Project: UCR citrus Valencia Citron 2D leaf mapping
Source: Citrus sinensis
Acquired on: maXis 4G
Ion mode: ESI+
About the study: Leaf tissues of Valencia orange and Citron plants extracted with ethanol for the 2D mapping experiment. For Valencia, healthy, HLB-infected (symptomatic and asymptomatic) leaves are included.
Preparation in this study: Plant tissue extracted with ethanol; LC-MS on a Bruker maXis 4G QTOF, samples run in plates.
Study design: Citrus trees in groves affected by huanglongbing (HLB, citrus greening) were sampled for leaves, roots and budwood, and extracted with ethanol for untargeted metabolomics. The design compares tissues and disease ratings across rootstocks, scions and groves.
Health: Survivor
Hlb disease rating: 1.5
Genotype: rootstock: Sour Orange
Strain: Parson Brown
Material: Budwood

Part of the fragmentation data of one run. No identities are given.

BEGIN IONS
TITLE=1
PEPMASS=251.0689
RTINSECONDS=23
85.031 10
127.037 10
133.034 13
133.068 11
144.058 16
145.049 11
150.022 13
161.010 10
162.956 10
163.057 16
165.086 10
171.038 10
179.040 11
198.929 11
199.921 12
206.030 11
208.022 13
217.038 16
219.980 13
221.025 11
245.977 15
251.070 100
END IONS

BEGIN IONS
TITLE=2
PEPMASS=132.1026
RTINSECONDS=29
86.097 86
132.104 100
END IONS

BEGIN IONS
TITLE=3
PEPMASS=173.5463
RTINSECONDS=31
110.972 6
115.004 6
119.087 9
133.985 8
143.003 5
143.980 10
144.998 6
148.022 8
148.040 7
150.017 18
161.017 6
162.024 7
171.043 100
END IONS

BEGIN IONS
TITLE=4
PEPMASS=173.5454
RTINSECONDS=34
84.960 3
97.028 4
112.956 5
132.002 3
133.018 9
137.031 9
138.963 5
140.987 6
148.044 5
150.016 4
154.956 4
158.993 8
162.031 14
171.043 100
END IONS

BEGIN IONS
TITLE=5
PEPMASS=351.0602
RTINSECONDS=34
124.991 27
143.002 35
148.074 32
160.075 41
161.016 22
178.899 12
179.002 15
185.013 26
203.026 34
221.036 84
239.039 15
239.933 11
256.904 11
263.043 47
289.087 22
291.057 12
304.953 14
310.133 17
313.040 18
322.131 20
341.071 51
351.057 100
END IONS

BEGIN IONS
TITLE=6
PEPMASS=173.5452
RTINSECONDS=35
122.020 4
128.989 4
137.028 9
139.033 8
144.028 5
144.986 4
145.047 4
148.043 5
150.014 4
150.987 3
153.027 5
157.065 3
158.992 5
161.011 3
162.042 24
165.007 3
166.983 2
170.045 4
171.042 100
END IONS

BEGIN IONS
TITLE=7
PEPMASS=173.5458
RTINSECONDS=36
84.961 5
116.979 5
132.013 9
139.040 5
141.088 7
142.969 6
143.001 7
148.034 5
156.964 6
157.980 6
159.045 6
161.010 4
162.037 18
162.972 4
167.948 5
170.045 9
171.041 100
171.135 3
END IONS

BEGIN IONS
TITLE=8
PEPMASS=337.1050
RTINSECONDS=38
95.089 13
107.087 7
125.998 7
135.123 7
146.067 5
160.068 8
177.136 8
224.890 7
229.098 6
251.860 6
259.900 6
263.064 14
268.009 10
286.861 4
291.082 9
294.925 6
296.916 5
312.859 5
312.935 5
319.191 7
335.148 7
337.108 100
END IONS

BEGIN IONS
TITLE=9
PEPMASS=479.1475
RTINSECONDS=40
137.058 2
193.980 2
208.949 2
218.970 2
247.969 2
251.068 100
252.071 11
269.078 26
270.081 9
331.884 2
345.185 4
364.314 2
377.820 2
404.978 2
421.289 3
427.961 2
433.053 2
461.038 2
END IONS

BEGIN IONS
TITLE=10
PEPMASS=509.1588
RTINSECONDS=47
177.050 11
251.069 65
252.056 10
265.085 12
269.081 8
270.087 8
280.969 7
281.077 100
282.090 20
299.092 45
299.353 10
303.938 8
322.113 10
335.355 10
358.862 9
372.848 10
382.871 8
390.868 10
429.859 9
432.845 8
464.869 14
470.906 8
END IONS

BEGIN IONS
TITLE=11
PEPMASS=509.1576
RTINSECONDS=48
156.091 8
167.063 4
174.068 5
229.085 8
235.976 5
241.031 5
251.069 41
252.070 7
259.100 6
269.078 8
281.081 100
282.086 21
283.070 5
299.093 20
350.821 4
358.369 4
389.832 4
402.806 10
407.329 5
410.836 5
432.996 6
507.033 5
END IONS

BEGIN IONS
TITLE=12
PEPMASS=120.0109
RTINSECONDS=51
90.949 10
96.992 30
102.014 5
120.013 100
END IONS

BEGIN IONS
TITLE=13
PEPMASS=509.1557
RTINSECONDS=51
220.924 7
229.078 5
251.066 17
265.089 6
269.074 9
278.071 5
281.035 11
281.079 100
282.084 8
299.089 45
313.036 6
316.847 6
330.859 6
332.878 7
335.026 6
341.962 6
360.046 8
366.358 8
388.347 7
423.207 8
455.344 7
494.826 5
END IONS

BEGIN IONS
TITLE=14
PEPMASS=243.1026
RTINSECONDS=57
115.057 7
131.050 15
132.057 5
151.045 6
155.049 8
159.041 7
159.065 5
173.061 25
175.038 17
184.094 6
187.036 5
189.053 58
194.956 5
198.069 5
201.060 29
213.052 16
213.976 5
214.050 6
221.006 5
228.081 9
229.092 23
243.104 100
END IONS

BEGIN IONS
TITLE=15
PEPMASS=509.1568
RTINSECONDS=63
83.038 9
137.060 9
205.023 11
216.118 9
227.088 9
251.070 80
265.082 10
266.087 11
269.085 22
270.090 10
279.168 10
280.825 15
281.005 12
281.081 100
282.022 9
282.083 26
299.056 14
299.084 35
322.111 12
328.111 8
337.114 10
392.033 9
END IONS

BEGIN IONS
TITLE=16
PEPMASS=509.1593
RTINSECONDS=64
194.988 7
208.949 7
227.100 11
229.074 6
251.068 44
252.072 9
265.094 9
269.078 16
281.079 100
282.086 13
292.101 7
299.065 12
299.096 23
300.094 14
321.992 7
360.089 8
412.359 13
432.900 7
438.819 6
444.086 7
449.267 6
466.850 9
END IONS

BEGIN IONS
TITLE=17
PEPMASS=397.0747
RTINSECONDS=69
83.047 6
86.097 6
105.022 7
121.065 11
127.039 11
131.002 6
149.022 7
152.107 6
168.044 7
177.015 8
179.001 11
193.021 6
197.016 9
215.024 12
251.995 6
303.021 6
337.112 22
373.899 6
386.055 6
387.011 5
389.040 14
397.074 100
END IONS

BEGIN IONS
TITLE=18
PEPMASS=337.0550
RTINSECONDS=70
95.052 2
105.032 2
153.933 1
179.071 1
236.996 2
244.934 1
244.971 1
248.993 1
252.913 1
266.961 1
294.917 2
294.976 1
296.110 1
303.044 1
312.888 1
312.933 2
317.068 1
319.044 2
327.856 1
330.883 1
335.070 1
337.054 100
END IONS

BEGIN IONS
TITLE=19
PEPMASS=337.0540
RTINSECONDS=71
105.030 4
138.093 2
144.927 2
155.071 2
186.059 3
190.124 2
240.945 2
259.046 3
273.044 2
278.030 2
280.825 2
290.035 2
290.777 2
291.064 3
292.059 2
294.925 3
295.052 3
312.899 2
313.904 2
317.951 3
319.039 4
337.054 100
END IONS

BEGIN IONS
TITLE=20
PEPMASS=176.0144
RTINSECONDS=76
120.080 28
125.005 86
134.994 36
137.095 17
148.027 51
156.959 24
158.000 100
158.964 40
END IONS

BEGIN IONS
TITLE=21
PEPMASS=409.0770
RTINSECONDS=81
77.036 11
119.047 12
133.045 11
143.071 15
149.060 12
177.053 40
197.086 12
199.041 35
203.076 22
218.993 13
233.029 44
260.024 11
262.119 11
286.956 12
287.090 11
301.064 13
331.052 13
337.878 15
355.059 11
386.999 17
388.005 13
409.079 100
END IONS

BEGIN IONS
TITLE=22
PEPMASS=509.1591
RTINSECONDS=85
90.008 6
177.054 11
178.065 6
251.069 35
265.050 6
265.084 28
267.100 8
269.080 18
270.082 10
275.089 6
281.078 100
282.080 23
288.091 9
299.038 7
299.088 31
352.997 6
354.036 6
418.087 6
426.051 7
442.466 9
450.152 13
499.006 7
END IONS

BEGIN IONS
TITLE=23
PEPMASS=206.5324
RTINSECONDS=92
95.036 8
105.035 100
107.048 10
120.036 10
144.000 13
147.093 6
149.132 10
150.982 12
151.021 10
159.111 16
163.148 8
164.025 14
172.027 6
184.971 11
185.048 10
186.032 17
192.034 11
195.053 12
200.978 8
203.216 5
203.951 8
END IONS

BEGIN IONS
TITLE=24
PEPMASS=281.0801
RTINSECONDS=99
91.053 9
120.002 6
160.112 7
167.037 6
174.984 6
177.009 10
179.083 6
202.060 10
213.049 10
216.915 4
238.924 11
241.045 10
246.056 12
252.945 9
258.099 5
265.056 11
265.266 8
277.925 15
279.232 6
281.081 100
END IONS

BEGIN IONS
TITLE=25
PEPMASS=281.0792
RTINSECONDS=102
97.102 10
145.027 6
177.053 46
189.086 8
215.917 5
216.040 7
219.056 7
223.056 10
230.926 11
230.966 6
231.945 9
234.956 8
259.080 9
260.930 5
269.905 8
270.923 6
281.082 100
END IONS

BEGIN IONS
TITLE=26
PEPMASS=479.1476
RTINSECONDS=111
135.083 5
138.084 5
146.038 4
163.116 5
195.086 4
229.082 7
241.831 5
251.070 100
252.069 14
269.078 37
292.094 9
299.077 4
303.076 4
315.107 4
356.102 5
363.099 6
389.087 4
408.374 5
418.127 5
437.090 5
438.150 6
450.466 7
END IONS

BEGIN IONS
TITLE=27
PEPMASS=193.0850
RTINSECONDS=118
135.050 5
142.980 10
162.042 10
172.031 8
179.043 5
179.995 8
184.053 7
187.070 7
193.083 100
END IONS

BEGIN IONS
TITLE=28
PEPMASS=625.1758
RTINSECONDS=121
177.054 17
247.930 24
255.027 16
325.070 23
337.060 21
353.093 23
355.073 26
365.149 19
367.090 28
385.090 29
409.081 21
457.113 31
469.121 18
475.088 18
511.129 29
526.998 20
553.148 25
607.170 62
608.170 23
622.022 87
623.029 16
625.183 100
END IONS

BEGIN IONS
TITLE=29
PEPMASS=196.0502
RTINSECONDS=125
111.007 17
124.078 11
126.084 11
143.946 17
152.007 10
155.090 10
156.954 6
161.034 14
162.044 9
169.031 8
170.045 100
173.042 17
174.971 43
176.978 10
179.046 23
180.079 15
182.053 32
192.973 9
193.048 29
END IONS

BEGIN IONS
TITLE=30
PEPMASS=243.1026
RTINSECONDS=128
131.048 26
144.104 11
151.977 7
159.046 27
161.058 9
173.060 17
175.037 8
183.082 10
186.055 7
187.043 26
188.072 9
189.053 68
190.041 8
195.057 8
201.043 8
203.052 8
203.073 11
212.089 8
216.073 10
221.924 10
224.107 7
243.105 100
END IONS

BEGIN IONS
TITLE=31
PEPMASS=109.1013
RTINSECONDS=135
75.022 14
78.004 17
86.005 24
86.941 10
87.004 100
94.991 8
95.017 17
96.008 49
98.015 9
99.012 45
106.001 10
106.018 11
109.103 64
END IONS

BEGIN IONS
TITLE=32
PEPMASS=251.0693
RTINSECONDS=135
97.028 6
133.099 6
134.943 7
135.115 6
167.104 8
170.966 8
171.872 5
195.062 17
203.935 6
216.939 10
218.084 8
222.064 10
227.004 8
229.088 6
234.945 18
234.998 6
238.076 9
247.012 6
248.005 12
248.956 6
249.105 8
251.071 100
END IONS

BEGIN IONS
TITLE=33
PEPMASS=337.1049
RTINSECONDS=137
85.030 6
139.086 8
145.026 5
165.074 4
207.038 5
209.779 6
216.062 6
222.018 6
229.039 6
229.089 11
242.921 5
253.120 5
260.142 4
262.988 4
286.904 9
294.918 7
301.077 5
308.907 5
312.932 19
326.035 8
335.079 6
337.105 100
END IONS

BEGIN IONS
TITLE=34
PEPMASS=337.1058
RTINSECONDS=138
133.068 11
145.067 12
147.112 13
161.030 9
179.066 12
191.114 10
208.071 13
210.097 11
229.047 9
230.090 14
241.086 12
276.913 16
294.917 9
299.115 9
305.080 15
305.101 9
312.928 17
313.922 9
314.046 12
316.920 9
327.924 9
337.109 100
END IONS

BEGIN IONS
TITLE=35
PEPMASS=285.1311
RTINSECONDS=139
79.055 7
137.071 6
158.097 7
160.083 7
162.041 8
181.043 9
192.049 10
192.992 8
195.913 6
214.055 7
215.019 10
216.956 8
219.031 7
227.088 7
237.076 7
244.117 7
246.077 8
260.971 7
265.081 8
266.084 7
267.162 6
285.130 100
END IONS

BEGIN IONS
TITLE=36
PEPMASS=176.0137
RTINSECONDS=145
84.958 10
106.999 17
114.970 16
115.036 14
116.974 11
117.035 10
123.119 13
134.035 25
141.116 18
145.002 14
145.028 100
146.026 12
148.045 10
150.014 16
156.964 21
158.003 56
158.962 23
159.010 23
160.995 11
164.072 11
170.040 14
176.014 63
END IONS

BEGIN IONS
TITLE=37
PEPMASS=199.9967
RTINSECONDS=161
84.961 12
106.993 10
129.066 7
153.961 13
158.002 10
158.960 11
169.106 16
174.945 19
174.991 15
175.971 37
176.016 16
176.983 100
177.018 11
177.980 12
185.051 36
185.186 17
187.041 10
190.058 16
194.034 14
194.056 30
194.991 20
199.997 86
END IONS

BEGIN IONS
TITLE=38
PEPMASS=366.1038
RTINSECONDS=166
85.030 7
124.992 6
143.001 8
153.019 40
161.011 8
177.008 6
177.056 31
185.015 6
203.023 10
219.021 19
237.028 16
251.026 5
261.054 10
301.070 11
303.088 75
304.087 13
325.077 80
334.082 78
335.083 6
343.088 100
344.090 8
359.045 9
END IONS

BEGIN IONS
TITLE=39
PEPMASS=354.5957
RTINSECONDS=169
85.028 19
129.054 11
144.983 14
147.063 14
153.018 14
153.059 11
172.003 12
177.059 43
201.054 17
203.021 14
208.069 19
237.027 10
277.091 10
303.087 61
305.083 16
323.979 15
325.078 62
334.085 58
335.038 11
339.374 10
343.089 100
344.087 17
END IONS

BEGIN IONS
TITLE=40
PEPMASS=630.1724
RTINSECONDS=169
85.028 11
129.056 11
147.064 6
153.019 21
177.057 11
179.037 4
263.053 4
281.065 3
303.087 100
304.089 21
331.104 6
345.097 7
359.045 9
377.057 11
395.067 5
449.143 16
450.152 4
465.143 13
476.114 21
483.110 5
611.196 16
630.174 34
END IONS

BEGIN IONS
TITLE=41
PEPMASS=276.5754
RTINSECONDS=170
85.031 9
147.046 13
161.012 35
175.038 35
185.012 10
203.022 22
207.065 100
216.970 9
219.048 9
221.036 15
222.044 33
224.065 10
225.024 9
231.060 13
233.061 11
234.952 33
235.953 16
242.065 9
252.960 22
256.062 39
263.040 10
265.067 33
END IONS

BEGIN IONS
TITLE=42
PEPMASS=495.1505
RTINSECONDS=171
111.117 8
127.035 11
147.044 9
177.055 25
199.149 10
229.080 15
241.121 8
251.064 11
265.087 17
266.089 11
267.105 14
269.081 11
299.037 11
314.858 14
354.085 8
406.879 9
409.110 47
410.118 10
452.861 10
474.968 9
493.105 9
495.154 100
END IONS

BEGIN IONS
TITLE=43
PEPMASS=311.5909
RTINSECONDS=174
143.048 7
158.014 20
176.020 8
186.007 25
201.056 29
204.018 77
205.025 11
209.056 7
214.055 11
222.029 100
237.086 9
240.039 12
250.063 12
260.804 7
262.064 7
264.764 9
265.083 22
275.070 13
278.063 9
288.938 7
292.072 16
307.099 9
END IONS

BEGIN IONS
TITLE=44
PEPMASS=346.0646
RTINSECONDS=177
98.976 33
137.062 38
140.989 29
195.103 46
201.014 29
203.183 42
205.025 37
219.013 27
227.076 26
243.175 38
246.972 30
259.101 29
263.006 26
277.893 34
284.091 36
297.111 27
301.039 42
303.044 34
323.088 29
324.068 32
331.052 33
346.065 100
END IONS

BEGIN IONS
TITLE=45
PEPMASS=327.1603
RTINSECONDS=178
155.088 11
156.101 8
165.073 10
175.045 11
177.056 11
213.057 10
215.066 9
221.067 9
228.080 8
239.072 17
256.070 10
259.098 9
270.011 8
271.092 15
272.067 8
272.096 10
274.084 8
285.108 7
297.119 12
304.098 7
315.073 8
327.163 100
END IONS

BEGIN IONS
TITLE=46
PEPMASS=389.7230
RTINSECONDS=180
86.094 8
147.046 7
147.074 8
159.092 9
171.072 7
177.047 8
190.065 8
191.069 8
195.114 10
213.057 8
245.122 7
255.045 8
311.889 9
340.214 14
354.203 25
369.111 10
370.143 6
376.224 8
376.729 7
381.713 7
388.167 7
389.722 100
END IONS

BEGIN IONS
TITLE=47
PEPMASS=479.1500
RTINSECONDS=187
121.102 16
218.033 8
251.070 100
252.080 8
259.096 7
266.238 10
269.075 10
277.047 6
318.112 8
333.098 6
337.105 6
338.062 6
363.134 6
367.128 7
380.122 6
394.013 6
409.117 6
413.340 6
435.851 7
447.127 6
448.958 6
477.175 7
END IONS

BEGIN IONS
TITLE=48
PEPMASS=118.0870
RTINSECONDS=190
116.933 6
118.039 6
118.087 100
118.123 16
END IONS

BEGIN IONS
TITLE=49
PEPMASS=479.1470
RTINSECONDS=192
168.075 5
223.096 5
231.056 6
232.036 5
250.946 6
251.069 100
252.072 8
257.040 6
269.082 37
270.080 14
279.161 5
291.248 5
299.049 5
323.068 5
346.242 5
353.098 7
360.146 5
375.896 5
392.958 5
453.149 5
476.688 6
477.048 5
END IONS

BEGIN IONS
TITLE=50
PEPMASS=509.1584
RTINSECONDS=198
145.033 29
147.057 16
177.035 26
177.055 100
178.057 24
251.010 14
251.068 25
265.083 18
267.043 21
269.100 15
280.139 14
281.077 78
292.908 18
337.055 18
337.127 14
353.652 17
368.900 17
374.161 13
386.056 13
390.081 13
404.070 14
471.230 15
END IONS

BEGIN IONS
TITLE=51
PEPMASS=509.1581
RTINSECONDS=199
117.034 9
145.031 18
177.056 100
178.057 12
189.087 6
229.086 8
247.090 6
251.023 7
251.070 36
265.088 8
269.084 10
281.080 58
282.086 11
285.044 6
299.088 29
300.088 11
377.158 7
442.518 6
456.782 7
474.107 6
503.676 6
507.160 10
END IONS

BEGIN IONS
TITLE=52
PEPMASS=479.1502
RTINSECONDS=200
151.036 6
167.066 6
177.050 6
179.070 6
199.144 6
249.078 7
251.067 100
252.072 21
253.006 12
259.103 6
269.080 41
287.323 6
292.096 7
301.177 7
316.347 6
337.114 7
354.869 10
358.149 7
372.109 8
404.356 7
437.065 7
456.150 8
END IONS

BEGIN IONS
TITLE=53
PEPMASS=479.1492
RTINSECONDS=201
126.101 6
175.152 9
207.069 9
210.032 6
229.078 7
251.069 100
252.071 15
269.078 42
275.086 10
306.905 5
318.102 8
319.089 6
326.305 7
334.308 7
342.348 7
362.981 7
390.125 7
391.124 6
393.125 5
393.181 6
398.918 5
434.874 5
END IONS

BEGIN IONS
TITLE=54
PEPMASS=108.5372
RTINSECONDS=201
77.999 14
87.013 10
89.513 21
97.514 15
98.512 100
100.250 5
105.016 15
106.499 12
END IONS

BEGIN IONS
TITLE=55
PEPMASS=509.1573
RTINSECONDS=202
127.036 12
145.028 25
150.042 8
177.056 100
178.057 10
199.040 9
212.005 8
229.081 9
251.069 40
252.963 7
265.089 11
269.077 8
279.188 7
281.080 69
282.081 11
299.093 16
300.098 7
348.104 10
454.890 9
466.140 8
488.376 9
506.172 13
END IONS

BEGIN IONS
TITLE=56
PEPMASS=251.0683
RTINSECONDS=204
95.066 6
137.060 6
152.951 7
156.980 7
164.088 10
170.962 5
193.952 6
195.142 5
198.921 8
200.945 4
215.017 5
217.049 4
227.958 6
232.952 5
234.957 8
235.938 4
244.987 7
245.939 7
248.019 10
251.070 100
END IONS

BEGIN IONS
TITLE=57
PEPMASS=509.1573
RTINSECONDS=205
141.026 11
177.054 58
223.061 10
237.932 10
251.070 55
253.109 18
267.099 11
278.044 11
281.049 11
281.080 100
282.086 29
289.121 15
306.090 11
322.098 17
326.124 10
335.146 10
369.371 10
396.873 10
472.212 10
479.448 10
504.152 10
507.172 14
END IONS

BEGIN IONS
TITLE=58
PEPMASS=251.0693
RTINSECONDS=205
133.974 7
138.993 8
177.061 9
191.074 12
195.098 6
199.876 7
200.837 7
203.936 9
208.933 12
223.959 9
229.082 7
229.107 10
230.088 7
234.954 12
240.936 11
248.936 5
251.071 100
END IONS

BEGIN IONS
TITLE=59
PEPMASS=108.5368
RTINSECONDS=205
96.009 17
97.521 8
98.512 100
106.519 7
END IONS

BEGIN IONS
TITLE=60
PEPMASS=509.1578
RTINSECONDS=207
145.032 11
177.057 13
178.064 10
179.070 10
229.089 9
248.172 8
249.123 10
251.068 38
265.083 10
267.097 8
281.035 13
281.079 100
282.081 18
299.087 11
322.099 10
329.046 7
399.124 7
427.746 8
490.182 8
506.157 15
506.786 9
507.169 8
END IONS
